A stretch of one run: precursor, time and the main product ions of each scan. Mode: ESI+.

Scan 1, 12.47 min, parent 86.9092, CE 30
86.909 100

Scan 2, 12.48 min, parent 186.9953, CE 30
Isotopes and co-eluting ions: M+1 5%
104.993 100

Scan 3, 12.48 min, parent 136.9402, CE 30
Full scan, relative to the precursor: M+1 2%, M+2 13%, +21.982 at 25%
75.023 88
80.901 95
85.885 100
90.018 84

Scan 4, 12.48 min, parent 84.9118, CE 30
84.912 100

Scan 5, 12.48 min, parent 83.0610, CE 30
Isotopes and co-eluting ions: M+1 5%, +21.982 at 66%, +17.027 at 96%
54.035 1
55.030 1
55.055 1
56.050 6
83.061 100

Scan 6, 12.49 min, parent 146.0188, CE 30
60.082 45
87.045 100
101.060 5
121.103 3
143.021 3

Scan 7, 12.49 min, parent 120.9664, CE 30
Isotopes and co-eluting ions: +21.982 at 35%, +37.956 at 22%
50.872 84
55.299 82
55.405 78
62.667 82
62.743 76
74.317 85
90.171 82
95.689 100
99.353 95
111.531 81

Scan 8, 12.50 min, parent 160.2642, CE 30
55.055 11
60.082 59
83.050 12
101.060 100

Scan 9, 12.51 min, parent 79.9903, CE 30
53.039 100
59.073 49
62.948 49
67.884 47

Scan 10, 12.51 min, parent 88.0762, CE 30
58.066 12
70.066 52
88.076 100

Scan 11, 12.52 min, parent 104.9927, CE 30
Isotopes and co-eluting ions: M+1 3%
55.964 16
60.082 60
61.085 100
86.909 16
92.129 15

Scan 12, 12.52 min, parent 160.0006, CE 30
55.055 12
60.082 58
83.050 12
101.060 100

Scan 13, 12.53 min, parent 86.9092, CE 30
86.909 100

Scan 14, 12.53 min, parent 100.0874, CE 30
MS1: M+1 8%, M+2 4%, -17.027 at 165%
56.050 10
57.045 3
83.061 100
100.087 50

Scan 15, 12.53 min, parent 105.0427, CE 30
59.069 20
60.082 56
61.085 100
67.901 16
85.979 15

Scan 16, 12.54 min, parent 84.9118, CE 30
84.912 100
84.962 1

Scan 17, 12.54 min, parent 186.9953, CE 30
104.993 100

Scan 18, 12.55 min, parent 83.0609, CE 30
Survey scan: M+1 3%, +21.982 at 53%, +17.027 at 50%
54.035 1
55.030 1
55.055 2
56.050 4
83.061 100

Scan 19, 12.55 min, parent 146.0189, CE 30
60.082 65
87.045 100
105.014 14

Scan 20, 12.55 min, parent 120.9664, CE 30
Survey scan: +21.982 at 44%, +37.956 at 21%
60.183 96
63.941 81
68.383 82
70.897 100
74.661 81
91.449 91
112.302 86

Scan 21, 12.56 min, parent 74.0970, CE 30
56.050 27
57.034 12
58.066 1
70.066 1
74.097 100

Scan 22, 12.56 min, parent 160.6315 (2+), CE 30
55.055 14
59.050 2
60.081 58
61.085 2
83.050 16
101.060 100
102.063 7

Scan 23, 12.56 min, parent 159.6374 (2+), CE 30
55.055 11
60.081 56
83.050 12
101.060 100

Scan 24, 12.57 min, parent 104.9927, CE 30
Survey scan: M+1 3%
50.060 16
60.081 64
61.085 100
93.947 19

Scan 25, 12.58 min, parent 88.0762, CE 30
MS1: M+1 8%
59.050 17
70.066 54
71.050 13
74.879 9
88.076 100

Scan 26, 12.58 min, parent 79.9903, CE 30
53.039 100
77.511 51

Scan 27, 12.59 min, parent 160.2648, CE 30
55.055 12
60.082 59
83.050 12
101.060 100

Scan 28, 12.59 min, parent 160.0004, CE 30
55.055 12
60.082 58
83.050 12
101.060 100

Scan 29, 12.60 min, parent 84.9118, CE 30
84.912 100

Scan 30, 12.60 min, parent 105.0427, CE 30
58.066 12
60.081 62
61.085 100
85.883 13

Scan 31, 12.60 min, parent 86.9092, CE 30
86.909 100

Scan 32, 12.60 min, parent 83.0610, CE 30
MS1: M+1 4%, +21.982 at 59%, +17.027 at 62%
54.035 1
55.030 1
55.055 2
56.050 5
83.061 100

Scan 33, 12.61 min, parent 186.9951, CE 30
104.993 100

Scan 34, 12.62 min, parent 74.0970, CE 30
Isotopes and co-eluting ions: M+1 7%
56.050 24
57.034 13
57.045 2
70.066 1
74.097 100

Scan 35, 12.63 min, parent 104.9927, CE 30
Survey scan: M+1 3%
59.069 23
60.081 85
61.085 100
70.019 21

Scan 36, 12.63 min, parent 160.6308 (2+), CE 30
55.055 14
59.050 2
60.081 60
61.085 5
83.050 16
101.060 100
102.063 16

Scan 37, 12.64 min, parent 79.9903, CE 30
53.039 100

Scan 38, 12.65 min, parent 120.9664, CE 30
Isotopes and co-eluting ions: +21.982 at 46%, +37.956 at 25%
100.867 99
105.037 100

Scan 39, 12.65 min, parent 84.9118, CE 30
84.912 100

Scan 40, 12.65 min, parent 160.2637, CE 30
55.055 11
60.082 58
83.050 12
101.060 100

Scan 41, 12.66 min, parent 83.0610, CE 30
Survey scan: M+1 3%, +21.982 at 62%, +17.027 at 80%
54.035 1
55.030 1
55.055 1
56.050 6
83.061 100

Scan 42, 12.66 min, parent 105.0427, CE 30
59.069 25
60.082 63
61.085 100
97.945 19

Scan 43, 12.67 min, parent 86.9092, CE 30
86.909 100
86.961 1

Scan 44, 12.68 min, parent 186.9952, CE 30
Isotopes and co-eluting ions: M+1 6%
104.993 100

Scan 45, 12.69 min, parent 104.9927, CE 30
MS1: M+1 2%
59.041 21
60.081 74
61.085 100
82.964 20
85.885 35

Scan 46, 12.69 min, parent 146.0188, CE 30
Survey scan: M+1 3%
60.081 51
87.044 100
100.037 12
129.970 12

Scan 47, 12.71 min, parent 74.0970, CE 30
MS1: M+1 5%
56.050 24
57.034 11
57.045 2
58.066 1
59.074 1
70.066 2
74.097 100

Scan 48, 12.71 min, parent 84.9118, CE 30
84.912 100

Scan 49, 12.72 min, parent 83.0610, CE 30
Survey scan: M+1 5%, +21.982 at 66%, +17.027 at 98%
54.035 1
55.030 2
55.055 1
56.050 5
83.061 100

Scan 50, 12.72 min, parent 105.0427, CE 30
59.069 18
60.081 73
61.085 100
65.009 13

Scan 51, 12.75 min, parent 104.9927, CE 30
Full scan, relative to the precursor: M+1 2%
60.081 44
61.085 100
64.058 14
85.954 16

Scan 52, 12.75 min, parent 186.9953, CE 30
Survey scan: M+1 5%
104.993 100

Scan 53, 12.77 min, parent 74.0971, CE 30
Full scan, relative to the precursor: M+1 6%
56.050 22
57.034 10
57.045 2
70.066 1
74.097 100

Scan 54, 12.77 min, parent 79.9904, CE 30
53.039 100
62.885 32

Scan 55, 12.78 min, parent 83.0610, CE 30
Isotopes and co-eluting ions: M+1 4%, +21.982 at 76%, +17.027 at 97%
54.035 1
55.030 2
55.055 1
56.050 4
83.061 100

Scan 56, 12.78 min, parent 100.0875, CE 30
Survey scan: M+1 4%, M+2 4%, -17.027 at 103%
56.050 10
57.045 3
83.061 100
100.087 51

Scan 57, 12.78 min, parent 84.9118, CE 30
84.912 100
85.077 1

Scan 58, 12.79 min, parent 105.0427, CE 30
58.979 15
60.061 15
60.082 58
61.085 100
85.885 18
93.121 14

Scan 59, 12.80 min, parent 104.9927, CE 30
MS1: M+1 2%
58.066 16
60.081 58
61.085 100
65.019 14
80.994 16
101.140 15

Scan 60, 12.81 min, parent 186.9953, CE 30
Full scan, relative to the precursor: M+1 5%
104.993 100

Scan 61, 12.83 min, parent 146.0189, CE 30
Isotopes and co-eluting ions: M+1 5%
60.081 37
87.045 100
121.116 12

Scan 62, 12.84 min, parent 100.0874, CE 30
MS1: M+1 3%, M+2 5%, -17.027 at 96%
56.050 10
57.045 4
83.061 100
100.087 53

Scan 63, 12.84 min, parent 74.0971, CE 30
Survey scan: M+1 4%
56.050 22
57.034 11
57.045 2
58.066 1
59.074 1
70.066 1
74.097 100

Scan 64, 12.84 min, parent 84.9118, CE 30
84.912 100
85.040 1
85.077 2

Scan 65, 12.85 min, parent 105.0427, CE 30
60.082 47
61.083 19
61.085 100
76.031 19
85.888 19

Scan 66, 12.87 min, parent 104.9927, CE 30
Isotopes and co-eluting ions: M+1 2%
51.361 26
60.081 100
61.085 83
69.424 26
69.573 27
77.512 31
84.181 25
93.444 30

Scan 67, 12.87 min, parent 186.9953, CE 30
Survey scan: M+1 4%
104.993 100

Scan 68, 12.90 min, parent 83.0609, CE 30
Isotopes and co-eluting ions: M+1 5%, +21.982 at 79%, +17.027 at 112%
54.035 1
55.030 2
55.055 1
56.050 6
83.061 100

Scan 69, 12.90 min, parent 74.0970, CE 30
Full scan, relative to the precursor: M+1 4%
56.050 21
57.034 11
57.045 2
70.066 1
74.097 100

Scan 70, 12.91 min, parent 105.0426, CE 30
51.984 17
59.069 16
60.081 65
61.078 17
61.085 100
98.090 17

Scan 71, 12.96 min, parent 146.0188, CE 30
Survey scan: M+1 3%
59.005 14
60.082 36
80.906 14
87.045 100

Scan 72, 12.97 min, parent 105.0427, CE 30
58.066 32
60.081 84
61.085 100
91.871 23

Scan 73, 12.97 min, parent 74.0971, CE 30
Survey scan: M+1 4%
56.050 20
57.034 10
57.045 1
70.066 1
74.097 100

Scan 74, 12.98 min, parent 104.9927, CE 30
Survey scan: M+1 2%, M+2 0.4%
60.081 65
61.085 100
79.094 20
90.908 21

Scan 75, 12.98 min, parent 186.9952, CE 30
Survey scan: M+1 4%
104.993 100
124.938 2

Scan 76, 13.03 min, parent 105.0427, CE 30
59.069 27
60.081 74
61.079 16
61.085 100
95.089 15

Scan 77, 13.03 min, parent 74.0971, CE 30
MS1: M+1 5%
56.050 20
57.034 10
57.045 2
58.066 1
59.074 1
70.066 1
74.097 100

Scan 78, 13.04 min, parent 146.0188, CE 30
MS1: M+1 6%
53.994 14
55.086 15
57.034 19
60.081 40
87.045 100
113.150 14
127.850 15

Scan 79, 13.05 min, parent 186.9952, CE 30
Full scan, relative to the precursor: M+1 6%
104.993 100

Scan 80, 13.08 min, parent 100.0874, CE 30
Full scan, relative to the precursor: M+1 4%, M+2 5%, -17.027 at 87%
56.050 10
57.045 4
83.061 100
100.087 55

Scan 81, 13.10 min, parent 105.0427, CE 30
60.082 100
60.083 16
61.085 100

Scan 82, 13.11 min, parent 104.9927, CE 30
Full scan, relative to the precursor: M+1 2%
53.040 15
60.081 81
61.085 100

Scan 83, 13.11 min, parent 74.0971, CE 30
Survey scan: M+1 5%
56.050 21
57.034 11
57.045 2
70.066 1
74.097 100

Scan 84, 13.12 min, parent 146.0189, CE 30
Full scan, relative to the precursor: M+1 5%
60.081 36
87.044 100
104.041 15
127.834 18

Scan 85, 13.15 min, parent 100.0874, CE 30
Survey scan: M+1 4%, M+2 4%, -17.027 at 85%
56.050 10
57.045 4
83.061 100
100.087 51

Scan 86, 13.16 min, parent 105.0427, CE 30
60.082 78
61.085 100
65.995 13

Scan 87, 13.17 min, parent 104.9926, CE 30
53.981 17
60.081 56
61.085 100
85.883 19
102.967 18

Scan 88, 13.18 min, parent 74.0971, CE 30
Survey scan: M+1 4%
56.050 22
57.034 11
57.045 2
58.066 1
70.066 1
74.097 100

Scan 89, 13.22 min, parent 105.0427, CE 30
59.069 40
60.081 58
61.085 100
70.027 22

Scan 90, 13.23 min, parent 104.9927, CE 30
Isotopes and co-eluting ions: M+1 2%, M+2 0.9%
51.971 17
59.069 22
60.081 63
61.085 100
85.883 22
97.860 18

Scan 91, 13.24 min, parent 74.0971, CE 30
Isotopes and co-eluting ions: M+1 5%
56.050 19
57.034 11
57.045 2
58.066 1
70.066 1
74.097 100

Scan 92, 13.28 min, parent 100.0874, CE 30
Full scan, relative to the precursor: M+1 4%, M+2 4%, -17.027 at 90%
56.050 10
57.045 3
83.061 100
100.087 54

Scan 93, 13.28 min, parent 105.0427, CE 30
58.066 21
58.926 19
60.082 97
61.085 100

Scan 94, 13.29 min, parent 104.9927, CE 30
59.069 25
60.082 58
61.085 100
64.056 21
77.096 16

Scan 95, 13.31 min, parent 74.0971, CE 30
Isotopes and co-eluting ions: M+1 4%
56.050 19
57.034 10
57.045 2
58.066 1
59.074 1
70.066 1
74.097 100

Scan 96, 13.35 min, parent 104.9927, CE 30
56.994 18
59.069 26
60.081 90
61.085 100

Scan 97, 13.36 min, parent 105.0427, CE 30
60.081 85
61.085 100
79.055 16

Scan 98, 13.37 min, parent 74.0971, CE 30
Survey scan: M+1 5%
56.050 20
57.034 11
57.045 2
70.066 1
74.097 100

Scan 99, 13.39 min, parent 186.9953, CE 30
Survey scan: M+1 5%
104.993 100

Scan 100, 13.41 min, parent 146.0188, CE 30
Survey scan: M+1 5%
60.082 44
83.106 21
87.045 100

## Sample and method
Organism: Mus musculus
Instrument: Thermo Q Exactive HF-X Orbitrap
Sample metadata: method: HILIC positive mode; treatment: fasting 18 h; material: Liver; genotype: hepatic Pptc7 knockout; extract: acetonitrile/methanol/water 4/4/2
Data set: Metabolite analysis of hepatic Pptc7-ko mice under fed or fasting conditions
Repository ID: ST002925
